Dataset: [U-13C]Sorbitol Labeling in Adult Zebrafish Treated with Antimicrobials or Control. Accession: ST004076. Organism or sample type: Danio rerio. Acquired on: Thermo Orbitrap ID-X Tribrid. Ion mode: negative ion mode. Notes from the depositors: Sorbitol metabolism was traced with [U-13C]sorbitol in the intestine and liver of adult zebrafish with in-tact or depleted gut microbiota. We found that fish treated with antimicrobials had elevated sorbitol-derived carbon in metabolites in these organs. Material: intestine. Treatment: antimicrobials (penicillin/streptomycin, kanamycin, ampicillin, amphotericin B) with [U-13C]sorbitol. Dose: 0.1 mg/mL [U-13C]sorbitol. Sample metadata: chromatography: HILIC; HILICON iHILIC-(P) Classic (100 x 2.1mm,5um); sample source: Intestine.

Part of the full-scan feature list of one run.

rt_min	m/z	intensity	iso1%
0.08	78.959	6.2e4	-
0.08	172.958	1.7e4	-
0.08	80.975	6.5e3	-
0.08	241.217	5.9e3	-
0.08	227.201	5.7e3	-
0.08	168.989	5.4e3	-
0.08	72.993	4.5e3	-
0.08	212.979	4.3e3	-
0.08	325.184	4.1e3	-
0.08	245.983	4.1e3	-
0.08	265.148	3.8e3	-
0.09	116.929	1.2e5	-
0.09	123.902	9.7e4	-
0.09	96.970	6.5e4	-
0.09	114.936	6.3e4	-
0.09	125.900	4.0e4	-
0.09	248.973	1.3e4	-
0.09	147.946	7.9e3	-
0.09	295.191	6.0e3	-
0.09	311.168	4.9e3	-
0.09	149.944	4.1e3	-
0.09	219.175	3.5e3	-
0.10	127.001	5.5e3	-
0.11	68.996	5.1e4	-
0.11	121.029	9.3e3	-
0.12	158.989	5.4e3	-
0.14	151.043	4.0e3	-
0.15	114.936	2.3e4	-
0.15	223.020	4.0e3	-
0.17	116.972	4.1e3	-
0.19	157.123	6.8e4	5
0.19	143.108	1.5e4	-
0.21	112.987	8.6e3	-
0.21	113.989	3.7e3	-
0.22	141.020	1.1e4	-
0.22	87.045	4.7e3	-
0.24	118.918	3.9e3	-
0.26	75.009	4.0e3	-
0.26	129.092	3.6e3	-
0.27	114.936	1.5e4	-
0.27	101.061	9.5e3	-
0.27	151.043	4.4e3	-
0.28	141.020	8.8e3	-
0.29	112.999	6.4e3	-
0.30	161.913	1.2e4	-
0.31	105.989	1.1e4	-
0.31	147.946	5.3e3	-
0.31	162.940	4.2e3	-
0.32	134.895	1.3e5	-
0.32	158.939	7.3e3	-
0.35	114.936	1.3e4	-
0.35	88.040	8.6e3	-
0.36	89.025	8.0e4	-
0.38	143.991	9.8e3	-
0.38	124.984	4.3e3	-
0.39	136.892	2.9e4	-
0.41	194.905	5.4e3	-
0.49	162.983	8.6e4	1
0.54	89.024	8.7e4	1
0.57	88.040	9.3e3	-
0.57	128.035	8.2e3	-
0.57	135.895	6.6e3	-
0.60	76.970	4.2e3	-
0.60	209.949	3.7e3	16
0.61	114.936	1.1e4	-
0.62	120.038	2.4e4	-
0.62	121.031	3.5e3	-
0.63	156.998	4.9e3	-
0.63	231.943	3.9e3	-
0.64	115.040	4.0e3	-
0.68	120.038	2.7e4	-
0.69	146.969	5.3e3	-
0.70	89.024	8.6e4	-
0.70	120.039	2.0e4	-
0.73	114.936	8.0e3	-
0.76	151.043	5.8e3	-
0.77	99.020	7.0e3	-
0.78	114.936	8.1e3	-
0.79	117.019	3.8e3	-
0.80	119.037	1.4e4	-
0.81	99.006	5.0e3	-
0.84	112.052	2.3e4	-
0.84	87.009	7.3e3	-
0.85	103.040	2.1e4	-
0.85	116.072	1.0e4	-
0.85	76.970	8.2e3	-
0.89	114.936	8.6e3	-
0.95	116.929	4.2e4	-
0.99	119.947	1.0e4	-
1.02	73.030	4.9e4	-
1.04	88.004	6.1e3	-
1.06	94.981	7.4e4	-
1.07	115.040	4.2e3	-
1.08	112.999	8.2e3	-
1.10	112.988	5.1e3	-
1.10	129.056	4.9e3	-
1.11	114.936	6.9e3	-
1.13	112.052	2.3e4	-
1.13	130.087	2.0e4	-
1.13	156.001	7.1e3	-
1.13	102.056	5.2e3	-
1.14	182.989	9.0e4	-
1.14	243.009	6.2e3	-
1.14	160.935	4.8e3	-
1.14	169.098	4.6e3	-
1.14	294.179	3.5e3	-
1.15	356.171	6.0e3	20
1.15	179.046	4.5e3	-
1.15	242.176	3.9e3	-
1.16	270.101	1.4e4	-
1.16	498.930	6.8e3	-
1.17	507.315	1.7e4	29
1.17	489.278	9.9e3	32
1.17	727.528	6.5e3	43
1.17	495.315	6.2e3	30
1.17	733.518	5.0e3	42
1.17	725.512	4.9e3	71
1.17	773.512	3.7e3	56
1.18	473.283	9.6e4	23
1.18	525.326	3.9e4	29
1.18	747.497	2.4e4	45
1.18	699.497	1.3e4	47
1.18	701.512	1.1e4	40
1.18	775.528	9.9e3	55
1.18	795.544	4.1e3	-
1.18	841.529	4.0e3	-
1.19	298.943	3.6e4	-
1.19	465.304	3.4e4	36
1.19	365.237	1.5e4	-
1.19	349.242	1.3e4	34
1.19	747.518	1.2e4	50
1.19	317.139	8.3e3	-
1.19	103.040	6.6e3	-
1.19	769.529	5.5e3	62
1.19	441.224	4.8e3	-
1.19	483.278	4.5e3	-
1.19	793.529	4.1e3	58
1.20	381.232	5.6e4	22
1.20	323.190	8.9e3	-
1.20	409.263	7.3e3	-
1.20	541.321	4.5e3	-
1.21	279.163	4.8e4	10
1.21	425.258	2.3e4	24
1.21	382.341	1.1e4	-
1.21	543.336	9.9e3	-
1.21	723.497	9.8e3	47
1.21	79.956	7.9e3	-
1.21	347.151	7.3e3	-
1.21	319.158	5.4e3	-
1.21	328.183	4.9e3	-
1.21	407.353	4.6e3	-
1.21	199.170	4.5e3	-
1.21	106.041	3.8e3	-
1.22	397.227	1.2e5	16
1.22	441.253	3.7e4	23
1.22	383.353	2.6e4	25
1.22	363.221	1.4e4	32
1.22	721.481	1.1e4	-
1.22	469.284	7.5e3	-
1.22	391.253	6.7e3	-
1.22	773.534	5.8e3	66
1.22	393.338	4.0e3	-
1.22	271.173	3.9e3	-
1.22	120.038	5.0e4	-
1.22	369.337	2.6e4	-
1.22	409.369	1.3e4	-
1.22	703.471	1.1e4	-
1.22	379.322	1.0e4	-
1.22	481.299	9.9e3	-
1.22	705.486	9.5e3	40
1.22	363.065	7.5e3	-
1.22	114.936	7.0e3	-
1.22	395.354	7.0e3	-
1.22	693.450	6.6e3	-
1.22	151.043	6.2e3	-
1.22	95.952	5.5e3	-
1.22	649.505	4.9e3	-
1.22	673.481	4.9e3	61
1.22	707.502	4.6e3	-
1.22	128.010	4.4e3	-
1.22	407.092	4.0e3	-
1.23	381.338	4.7e4	-
1.23	651.520	3.4e4	36
1.23	699.521	3.0e4	57
1.23	355.322	2.6e4	36
1.23	719.466	2.4e4	48
1.23	335.190	2.3e4	-
1.23	239.067	2.2e4	-
1.23	653.536	2.1e4	32
1.23	677.536	1.7e4	-
1.23	701.535	1.6e4	31
1.23	727.552	1.4e4	54
1.23	485.279	1.4e4	-
1.23	679.551	1.3e4	47
1.23	96.960	9.9e3	-
1.23	673.505	9.7e3	-
1.23	390.268	9.6e3	-
1.23	725.535	9.5e3	-
1.23	671.465	8.8e3	-
1.23	627.521	8.7e3	39
1.23	418.300	8.6e3	-
1.23	723.520	8.0e3	55
1.23	731.502	7.4e3	-
1.23	395.353	7.1e3	-
1.23	559.332	6.5e3	-
1.24	307.158	6.9e4	18
1.24	393.374	2.3e4	31
1.24	703.552	2.1e4	51
1.24	675.521	1.7e4	44
1.24	249.149	1.5e4	-
1.24	351.326	1.2e4	-
1.24	239.059	1.1e4	-
1.24	327.191	9.7e3	-
1.24	489.395	8.1e3	-
1.24	377.306	7.2e3	-
1.24	395.390	7.1e3	-
1.24	634.542	6.0e3	-
1.24	697.504	4.7e3	-
1.24	695.466	4.5e3	-
1.25	363.327	2.8e4	24
1.25	339.327	2.3e4	-
1.25	313.164	2.2e4	-
1.25	391.358	1.5e4	-
1.25	353.342	1.1e4	-
1.25	165.041	1.1e4	-
1.25	436.253	8.2e3	-
1.25	79.957	8.0e3	-
1.25	589.414	7.9e3	-
1.25	385.311	7.6e3	-
1.25	745.481	6.6e3	-
1.25	124.040	4.4e3	-
1.25	219.175	3.5e3	-
1.25	337.311	9.5e4	32
1.25	524.305	7.5e4	29
1.25	434.237	7.2e4	29
1.25	408.221	5.6e4	-
1.25	409.236	2.4e4	-
1.25	383.296	2.2e4	-
1.25	367.358	2.0e4	33
1.25	388.253	1.6e4	-
1.25	267.154	1.6e4	-
1.25	596.526	1.5e4	-
1.25	410.238	1.5e4	-
1.25	522.290	1.2e4	-
1.25	443.338	1.1e4	-
1.25	333.279	6.2e3	-
1.25	497.295	4.9e3	-
1.26	365.342	1.1e5	20
1.26	311.295	5.3e4	21
1.26	655.474	4.3e4	48
1.26	396.348	3.1e4	-
1.26	328.225	3.1e4	-
1.26	406.206	2.1e4	-
1.26	386.237	1.9e4	-
1.26	335.296	1.6e4	-
1.26	614.536	1.5e4	45
1.26	359.296	1.4e4	-
1.26	121.039	1.2e4	-
1.26	499.400	1.2e4	-
1.26	335.259	1.2e4	-
1.26	191.180	9.6e3	-
1.26	394.205	8.8e3	-
1.26	358.242	6.6e3	-
1.26	374.237	5.5e3	-
1.27	355.264	1.4e5	25
1.27	357.280	6.0e4	32
1.27	362.237	4.6e4	21
1.27	229.053	3.9e4	-
1.27	297.280	3.5e4	29
1.27	423.221	3.1e4	-
1.27	173.424	3.1e4	-
1.27	328.248	2.6e4	-
1.27	445.369	1.9e4	35
1.27	463.306	1.5e4	-
1.27	445.354	1.5e4	-
1.27	611.504	1.2e4	-
1.27	629.457	1.2e4	-
1.27	657.489	1.2e4	-
1.27	325.217	1.1e4	-
1.27	412.253	1.1e4	-
1.27	409.296	1.1e4	-
1.27	317.249	8.4e3	-
1.27	411.275	8.0e3	-
1.27	82.313	7.7e3	-
1.27	82.312	7.6e3	-
1.27	115.076	7.1e3	-
1.27	352.213	6.6e3	-
1.28	417.322	1.1e5	21
1.28	321.243	6.1e4	24
1.28	363.210	4.8e4	29
1.28	81.809	3.5e4	-
1.28	295.264	3.3e4	-
1.28	81.808	2.5e4	-
1.28	358.206	2.5e4	-
1.28	360.221	2.5e4	-
1.28	605.407	2.2e4	-
1.28	315.233	2.1e4	-
1.28	432.221	2.0e4	33
1.28	609.489	2.0e4	40
1.28	341.269	1.7e4	-
1.28	89.025	1.6e4	-
1.28	438.294	1.4e4	-
1.28	583.473	1.4e4	-
1.28	563.505	1.4e4	-
1.28	359.209	1.4e4	-
1.28	311.150	1.3e4	-
1.28	325.312	1.3e4	-
1.28	409.225	1.2e4	-
1.28	471.369	1.2e4	-
1.28	116.929	1.2e4	-
1.28	343.285	1.1e4	-
1.28	82.060	1.1e4	-
1.28	377.237	9.9e3	-
1.28	257.227	9.4e3	-
1.28	242.176	9.2e3	-
1.28	313.166	9.0e3	-
1.28	284.240	7.8e3	-
1.28	75.809	7.3e3	-
1.28	581.457	6.6e3	-
1.28	125.899	6.5e3	-
1.28	70.817	5.7e3	-
1.28	75.808	5.7e3	-
1.28	333.193	5.6e3	-
1.28	411.327	5.4e3	-
1.28	415.307	1.3e5	23
1.28	461.291	1.3e5	26
1.28	305.248	1.1e5	24
1.28	271.228	3.7e4	-
1.28	275.202	2.8e4	-
1.28	380.190	2.5e4	-
1.28	330.174	2.4e4	-
1.28	607.473	2.3e4	52
1.28	387.275	2.2e4	-
1.28	561.488	1.8e4	-
1.28	69.809	1.8e4	-
1.28	375.221	1.7e4	-
1.28	356.190	1.6e4	-
1.28	559.473	1.4e4	-
1.28	631.474	1.4e4	60
1.28	390.229	1.3e4	-
1.28	70.313	1.3e4	-
1.28	537.489	1.2e4	-
1.28	233.154	1.1e4	-
1.28	401.291	9.0e3	-
1.28	75.734	8.4e3	-
1.28	397.351	7.9e3	-
1.28	495.278	7.8e3	-
1.28	383.209	7.7e3	-
1.28	299.259	7.4e3	-
1.28	339.209	6.9e3	-
1.28	407.209	6.3e3	-
1.28	70.060	4.2e3	-
1.29	269.248	1.3e5	19
1.29	416.022	1.1e5	12
1.29	435.275	3.7e4	31
1.29	499.310	3.0e4	-
1.29	500.313	1.6e4	-
1.29	249.153	1.5e4	-
1.29	375.275	1.5e4	-
1.29	339.254	1.2e4	-
1.29	69.808	1.2e4	-
1.29	70.312	1.0e4	-
1.29	75.452	8.2e3	-
1.29	75.305	6.2e3	-
1.29	75.304	5.0e3	-
1.30	267.233	1.1e5	18
1.30	437.291	4.4e4	-
1.30	332.190	4.1e4	-
1.30	251.201	3.7e4	22
1.30	384.185	2.8e4	-
1.30	315.254	2.5e4	-
1.30	367.213	2.0e4	-
1.30	257.139	2.0e4	-
1.30	344.190	1.4e4	-
1.30	205.159	1.3e4	-
1.30	343.227	1.3e4	-
1.30	382.206	1.3e4	-
1.30	351.220	7.6e3	-
1.30	354.174	4.4e4	-
1.30	305.179	3.6e4	-
1.30	473.218	3.5e4	33
1.30	265.217	2.2e4	-
1.30	325.202	1.6e4	-
1.30	361.259	1.4e4	-
1.30	535.473	1.4e4	-
1.30	403.306	1.2e4	-
1.30	293.248	9.4e3	-
1.30	319.228	8.9e3	-
1.30	727.551	4.3e3	-
1.31	173.423	1.8e4	-
1.31	225.149	1.7e4	-
1.31	291.160	9.4e3	-
1.31	180.031	6.4e3	-
1.31	451.236	6.2e3	-
1.31	293.212	5.1e3	-
1.32	195.139	5.3e4	-
1.32	120.038	4.0e4	-
1.32	211.134	2.6e4	-
1.32	249.186	1.9e4	-
1.32	225.186	1.7e4	-
